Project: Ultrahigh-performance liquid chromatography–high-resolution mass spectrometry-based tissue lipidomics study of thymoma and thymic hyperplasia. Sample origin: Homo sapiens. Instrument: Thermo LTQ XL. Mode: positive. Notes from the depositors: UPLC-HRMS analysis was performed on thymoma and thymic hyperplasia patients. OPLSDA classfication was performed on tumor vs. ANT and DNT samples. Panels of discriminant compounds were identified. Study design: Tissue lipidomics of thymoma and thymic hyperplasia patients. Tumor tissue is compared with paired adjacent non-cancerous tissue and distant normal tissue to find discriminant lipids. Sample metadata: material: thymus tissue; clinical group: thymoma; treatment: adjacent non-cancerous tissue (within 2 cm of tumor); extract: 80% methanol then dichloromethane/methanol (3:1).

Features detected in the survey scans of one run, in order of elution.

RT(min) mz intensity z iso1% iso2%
6.71 429.426 3.5e3 - - -
6.73 789.667 7.6e3 - - -
6.73 172.064 4.8e3 - - -
6.73 131.118 3.7e3 - - -
6.73 229.199 3.3e3 - - -
6.73 690.508 3.1e3 - - -
6.74 151.061 6.0e3 - - -
6.74 273.494 5.0e3 - - -
6.74 785.631 4.4e3 - - -
6.74 352.321 3.2e3 - - -
6.76 820.583 4.4e3 - - -
6.76 176.107 4.3e3 - - -
6.76 808.609 4.0e3 - - -
6.76 384.375 3.7e3 - - -
6.76 270.207 3.2e3 - - -
6.76 300.202 3.0e3 - - -
6.77 572.441 6.1e3 1 46 -
6.77 384.372 5.3e3 - - -
6.77 1047.794 3.5e3 - - -
6.77 196.149 3.5e3 - - -
6.77 272.222 3.4e3 - - -
6.77 198.021 2.9e3 - - -
6.79 784.621 1.3e4 1 48 -
6.81 384.365 7.5e3 - - -
6.81 784.639 6.6e3 - - -
6.81 429.426 4.2e3 - - -
6.81 161.107 2.9e3 - - -
6.82 784.612 1.2e4 1 52 -
6.82 784.553 1.1e4 - - -
6.82 784.628 8.9e3 - - -
6.82 139.050 4.7e3 - - -
6.82 209.154 4.6e3 - - -
6.82 232.049 3.6e3 - - -
6.82 385.363 3.3e3 - - -
6.82 192.138 2.9e3 - - -
6.84 273.254 1.0e4 - - -
6.84 199.968 7.2e3 - - -
6.84 522.596 5.8e3 - - -
6.84 660.554 3.9e3 - - -
6.84 552.431 3.6e3 - - -
6.84 331.340 3.1e3 - - -
6.84 428.393 3.0e3 - - -
6.86 191.086 4.0e3 - - -
6.86 142.026 3.8e3 - - -
6.86 384.935 3.6e3 - - -
6.86 115.086 3.6e3 - - -
6.86 178.159 3.3e3 - - -
6.87 632.523 1.5e4 1 56 -
6.89 818.604 1.8e4 1 57 -
6.89 199.972 7.8e3 - - -
6.92 690.542 4.0e3 - - -
6.96 758.637 5.6e3 - - -
6.96 161.071 5.4e3 - - -
6.96 286.238 3.7e3 - - -
6.96 380.316 3.4e3 - - -
6.97 524.503 2.2e4 1 26 -
6.97 180.081 2.9e3 - - -
6.99 760.595 7.6e3 - - -
6.99 385.359 6.6e3 - - -
6.99 385.342 6.0e3 - - -
6.99 759.541 5.4e3 - - -
6.99 133.105 3.4e3 - - -
6.99 361.245 3.4e3 - - -
6.99 793.555 3.2e3 - - -
6.99 495.579 3.1e3 - - -
6.99 842.524 2.9e3 - - -
7.01 199.973 7.0e3 - - -
7.01 429.527 5.2e3 - - -
7.01 151.061 4.8e3 - - -
7.01 273.494 4.8e3 - - -
7.01 770.507 4.4e3 1 52 -
7.01 274.018 3.2e3 - - -
7.01 884.844 3.0e3 - - -
7.01 241.609 3.0e3 - - -
7.01 618.518 2.9e3 - - -
7.02 198.103 1.1e4 - - -
7.02 1157.010 5.4e3 1 77 -
7.02 384.373 4.6e3 - - -
7.02 818.619 3.4e3 - - -
7.02 190.106 3.0e3 - - -
7.04 877.904 2.5e4 1 50 17
7.04 860.615 6.8e3 - - -
7.04 758.641 5.1e3 - - -
7.04 429.366 3.9e3 - - -
7.04 384.320 3.7e3 - - -
7.04 758.472 3.6e3 - - -
7.04 117.102 3.5e3 - - -
7.04 280.264 3.4e3 - - -
7.06 758.626 6.5e3 - - -
7.06 429.377 5.4e3 - - -
7.06 102.131 3.6e3 - - -
7.06 429.434 3.5e3 - - -
7.06 328.285 3.2e3 - - -
7.07 792.552 7.9e3 - - -
7.07 213.005 3.8e3 - - -
7.07 445.399 3.5e3 - - -
7.07 429.430 3.2e3 - - -
7.07 168.016 2.9e3 - - -
7.09 384.336 1.4e4 - - -
7.09 717.589 1.2e4 1 51 -
7.09 236.113 4.4e3 - - -
7.09 861.619 4.2e3 - - -
7.09 759.614 3.8e3 - - -
7.09 784.653 3.2e3 - - -
7.09 139.123 3.2e3 - - -
7.11 812.542 4.4e3 - - -
7.11 784.528 4.0e3 - - -
7.11 128.070 3.7e3 - - -
7.11 187.047 3.6e3 - - -
7.11 717.564 3.1e3 - - -
7.11 198.123 3.0e3 - - -
7.11 178.159 3.0e3 - - -
7.12 784.627 6.2e3 - - -
7.12 124.039 3.2e3 - - -
7.14 198.100 1.0e4 - - -
7.14 384.366 6.6e3 - - -
7.14 784.638 5.3e3 - - -
7.14 429.513 4.3e3 - - -
7.14 265.144 3.6e3 - - -
7.14 429.366 3.3e3 - - -
7.16 716.557 1.0e4 - - -
7.16 338.330 9.4e3 - - -
7.16 384.383 3.9e3 - - -
7.16 683.543 3.8e3 - - -
7.17 784.554 8.4e3 1 44 -
7.17 287.074 4.2e3 - - -
7.17 785.620 3.6e3 - - -
7.17 785.629 3.4e3 - - -
7.17 385.341 3.1e3 - - -
7.19 198.102 1.1e4 - - -
7.19 880.590 3.0e3 - - -
7.21 747.571 1.2e4 1 20 -
7.21 429.396 1.2e4 1 23 -
7.21 198.104 1.0e4 - - -
7.21 111.055 4.8e3 - - -
7.21 710.569 3.5e3 - - -
7.21 136.061 3.3e3 - - -
7.21 413.381 3.2e3 - - -
7.22 682.540 9.7e3 - - -
7.22 333.335 3.5e3 - - -
7.22 117.102 3.3e3 - - -
7.22 199.976 3.2e3 - - -
7.22 785.562 3.0e3 - - -
7.24 384.336 1.3e4 - - -
7.24 429.419 9.5e3 1 25 -
7.24 758.547 5.4e3 - - -
7.24 385.359 4.0e3 - - -
7.24 385.362 3.3e3 - - -
7.26 438.466 1.1e4 1 29 -
7.26 442.399 4.1e3 - - -
7.26 835.615 3.1e3 - - -
7.27 746.569 2.7e4 - - -
7.29 796.584 2.6e4 1 52 16
7.29 199.970 7.4e3 - - -
7.29 338.334 5.7e3 - - -
7.31 429.496 4.4e3 - - -
7.31 966.361 3.7e3 - - -
7.31 171.067 3.5e3 - - -
7.31 471.414 3.0e3 - - -
7.31 692.558 2.9e3 - - -
7.33 324.217 6.6e3 - - -
7.34 610.212 6.9e3 1 46 54
7.34 610.153 5.0e3 - - -
7.34 611.207 4.3e3 - - -
7.34 800.557 3.9e3 - - -
7.34 784.625 3.2e3 - - -
7.34 384.380 3.0e3 - - -
7.36 568.565 1.9e4 1 33 -
7.36 614.177 1.8e4 1 27 -
7.36 429.392 1.0e4 - - -
7.36 610.168 9.8e3 1 57 32
7.36 610.206 8.5e3 1 37 44
7.36 610.161 7.8e3 1 54 40
7.36 638.214 3.7e3 - - -
7.36 330.264 3.6e3 - - -
7.36 717.560 3.4e3 - - -
7.36 275.278 3.2e3 - - -
7.38 158.118 2.9e3 - - -
7.41 768.554 4.8e3 - - -
7.41 384.315 3.1e3 - - -
7.43 452.384 1.1e4 - - -
7.43 785.608 5.4e3 - - -
7.43 455.419 3.3e3 - - -
7.43 429.432 3.1e3 - - -
7.43 129.102 3.1e3 - - -
7.44 339.333 3.2e3 - - -
7.46 429.393 9.4e3 - - -
7.46 742.600 5.8e3 - - -
7.46 113.071 3.8e3 - - -
7.46 886.631 3.8e3 - - -
7.48 237.112 7.1e3 - - -
7.48 764.557 4.3e3 - - -
7.48 118.122 3.1e3 - - -
7.48 1047.797 3.0e3 - - -
7.49 384.336 1.6e4 - - -
7.49 198.103 1.0e4 - - -
7.49 788.542 8.8e3 1 51 -
7.49 275.212 5.3e3 - - -
7.49 488.394 3.7e3 - - -
7.49 793.603 3.6e3 - - -
7.51 836.615 2.3e4 1 42 13
7.51 384.330 8.3e3 - - -
7.51 157.134 3.5e3 - - -
7.53 199.972 7.3e3 - - -
7.55 767.697 3.9e3 - - -
7.55 229.199 3.8e3 - - -
7.58 522.523 1.4e4 1 34 -
7.58 385.341 5.0e3 - - -
7.58 676.680 3.1e3 - - -
7.60 429.419 7.7e3 - - -
7.60 724.503 6.1e3 - - -
7.60 384.314 3.0e3 - - -
7.61 384.365 6.3e3 - - -
7.61 790.672 4.3e3 - - -
7.61 781.636 4.3e3 - - -
7.61 136.061 4.0e3 - - -
7.61 840.496 3.2e3 - - -
7.61 453.387 3.1e3 - - -
7.63 746.508 8.7e3 1 32 -
7.63 338.334 7.5e3 - - -
7.63 199.968 6.0e3 - - -
7.63 429.377 4.5e3 - - -
7.63 429.385 4.3e3 - - -
7.63 429.367 4.2e3 - - -
7.63 144.065 3.2e3 - - -
7.65 384.323 6.2e3 - - -
7.65 718.573 5.2e3 - - -
7.65 429.437 3.6e3 - - -
7.65 771.598 3.4e3 - - -
7.65 509.583 3.3e3 - - -
7.65 808.479 3.2e3 - - -
7.66 768.689 7.8e3 - - -
7.66 572.441 6.6e3 - - -
7.66 674.511 4.3e3 - - -
7.66 128.070 3.3e3 - - -
7.66 133.105 3.2e3 - - -
7.68 520.580 8.7e3 1 33 -
7.68 384.371 6.5e3 - - -
7.68 146.117 3.8e3 - - -
7.68 429.430 3.7e3 - - -
7.68 168.016 3.0e3 - - -
7.70 508.580 7.4e3 - - -
7.70 861.617 4.2e3 - - -
7.71 151.061 5.0e3 - - -
7.73 768.553 1.7e4 1 56 -
7.73 820.620 6.1e3 1 58 -
7.73 683.489 5.2e3 - - -
7.73 799.603 3.0e3 - - -
7.75 1046.793 3.4e4 1 74 29
7.75 198.099 1.1e4 - - -
7.75 711.520 9.5e3 - - -
7.75 686.437 7.8e3 - - -
7.75 860.614 6.5e3 - - -
7.75 722.499 6.0e3 1 62 -
7.75 1068.774 5.6e3 1 59 -
7.75 429.487 4.7e3 - - -
7.75 906.607 4.3e3 1 67 -
7.75 719.576 3.2e3 - - -
7.76 1000.787 1.2e4 1 83 25
7.76 708.480 6.9e3 - - -
7.76 1157.012 3.9e3 1 56 -
7.76 738.548 3.2e3 - - -
7.78 701.409 1.4e4 1 49 -
7.78 754.536 6.5e3 - - -
7.78 734.526 4.7e3 - - -
7.78 707.490 4.1e3 - - -
7.78 171.067 3.7e3 - - -
7.78 495.240 3.6e3 - - -
7.78 725.509 3.2e3 - - -
7.78 360.362 3.2e3 - - -
7.80 736.542 2.3e4 - - -
7.80 764.573 2.1e4 1 43 -
7.80 582.508 1.2e4 1 34 -
7.80 731.489 1.0e4 1 48 -
7.80 722.524 6.7e3 1 67 -
7.80 851.547 5.1e3 1 78 -
7.80 551.299 4.2e3 - - -
7.80 608.378 3.4e3 - - -
7.80 721.506 3.4e3 - - -
7.80 780.587 3.2e3 1 78 -
7.80 274.018 2.9e3 - - -
7.81 685.435 1.7e4 - - -
7.81 1091.850 9.1e3 1 78 -
7.81 746.595 6.4e3 - - -
7.81 680.453 5.8e3 - - -
7.81 694.495 4.2e3 - - -
7.81 239.147 4.1e3 - - -
7.81 966.316 3.7e3 - - -
7.81 736.504 3.0e3 - - -
7.81 618.444 2.9e3 - - -
7.83 708.544 5.9e3 - - -
7.83 773.599 3.9e3 - - -
7.83 838.622 3.1e3 - - -
7.85 737.545 1.1e4 - - -
7.85 610.198 3.5e3 3 114 -
7.87 198.102 9.1e3 - - -
7.87 429.392 7.7e3 - - -
7.87 213.005 4.4e3 - - -
7.87 680.460 3.8e3 - - -
7.88 102.130 4.2e3 - - -
7.88 708.549 3.2e3 - - -
7.88 429.432 3.2e3 - - -
7.90 660.639 4.3e3 - - -
7.92 742.549 4.8e3 - - -
7.92 102.131 4.4e3 - - -
7.92 151.096 3.4e3 - - -
7.92 178.159 2.9e3 - - -
7.92 176.107 2.9e3 - - -
7.93 429.468 4.2e3 - - -
7.93 612.194 2.9e3 - - -
7.95 776.558 1.8e4 1 36 -
7.95 115.123 1.6e4 - - -
7.95 551.306 3.7e3 - - -
7.97 607.370 4.4e3 - - -
7.97 453.387 3.4e3 - - -
8.00 862.631 3.5e3 - - -
8.00 538.480 3.4e3 - - -
8.02 561.503 1.2e4 - - -
8.02 752.559 1.1e4 - - -
8.02 576.474 5.6e3 1 47 -
8.02 139.123 3.2e3 - - -
8.03 218.139 6.0e3 - - -
8.03 199.968 4.8e3 - - -
8.03 280.264 3.1e3 - - -
8.03 192.138 3.1e3 - - -
8.05 921.857 2.5e4 1 66 19
8.05 1076.030 1.4e4 1 74 27
8.05 762.542 9.8e3 1 48 -
8.05 722.508 6.5e3 - - -
8.05 789.675 4.0e3 - - -
8.05 296.186 3.6e3 - - -
8.05 552.302 3.1e3 - - -
8.07 560.501 3.6e4 - - -
8.07 384.338 1.4e4 1 33 -
8.07 943.839 1.3e4 1 57 -
8.07 735.535 9.6e3 - - -
8.07 508.580 9.0e3 - - -
8.07 1098.011 7.8e3 - - -
8.07 753.561 7.1e3 - - -
8.07 814.557 5.4e3 - - -
8.07 629.453 3.2e3 - - -
8.07 334.112 2.8e3 - - -
8.08 609.528 8.4e3 - - -
8.08 734.465 6.0e3 - - -
8.08 495.231 3.9e3 - - -
8.08 331.340 3.1e3 - - -
8.10 734.550 3.4e4 - - -
8.12 760.612 1.6e4 - - -
8.12 384.335 1.5e4 - - -
8.12 198.097 1.3e4 - - -
8.12 538.534 9.4e3 - - -
8.12 429.418 8.6e3 - - -
8.12 386.762 5.6e3 - - -
8.12 772.523 5.2e3 - - -
8.12 111.055 4.5e3 - - -
8.12 339.334 4.2e3 - - -
8.12 136.062 3.0e3 - - -
8.13 183.645 8.5e3 - - -
8.13 701.549 4.9e3 - - -
8.13 183.896 3.7e3 - - -
8.13 509.584 3.5e3 - - -
8.13 428.391 3.1e3 - - -
8.15 756.551 2.4e4 1 46 -
8.15 785.599 7.1e3 - - -
8.15 241.571 3.6e3 - - -
8.15 139.050 3.4e3 - - -
8.15 716.524 3.2e3 - - -
8.16 734.509 1.8e4 1 45 -
8.16 735.607 1.7e4 1 26 -
8.16 734.637 1.6e4 1 36 -
8.16 735.548 1.4e4 1 33 -
8.16 734.647 8.6e3 1 66 -
8.16 734.494 8.4e3 1 48 -
8.16 850.537 6.6e3 - - -
8.16 384.372 6.2e3 - - -
8.16 384.324 6.0e3 - - -
8.16 636.555 4.3e3 - - -
8.16 734.708 4.1e3 - - -
8.16 734.714 3.8e3 - - -
8.16 781.593 3.3e3 - - -
8.16 819.523 3.3e3 - - -
8.16 734.411 3.2e3 - - -
8.16 124.039 3.2e3 - - -
8.16 686.440 2.9e3 - - -
8.18 734.668 8.1e3 - - -
8.18 100.112 6.6e3 - - -
8.18 734.469 6.5e3 - - -
8.18 818.567 4.7e3 - - -
8.18 780.590 4.1e3 - - -
8.18 315.522 3.3e3 - - -
8.20 798.598 1.1e4 1 54 -
8.20 764.599 6.6e3 - - -
8.20 721.646 6.4e3 - - -
8.20 734.456 4.6e3 - - -
8.20 429.374 4.1e3 - - -
8.20 773.528 3.3e3 - - -
8.21 283.742 1.9e4 - - -
8.21 198.100 1.5e4 - - -
8.21 384.335 1.4e4 - - -
8.21 734.528 1.1e4 1 49 -
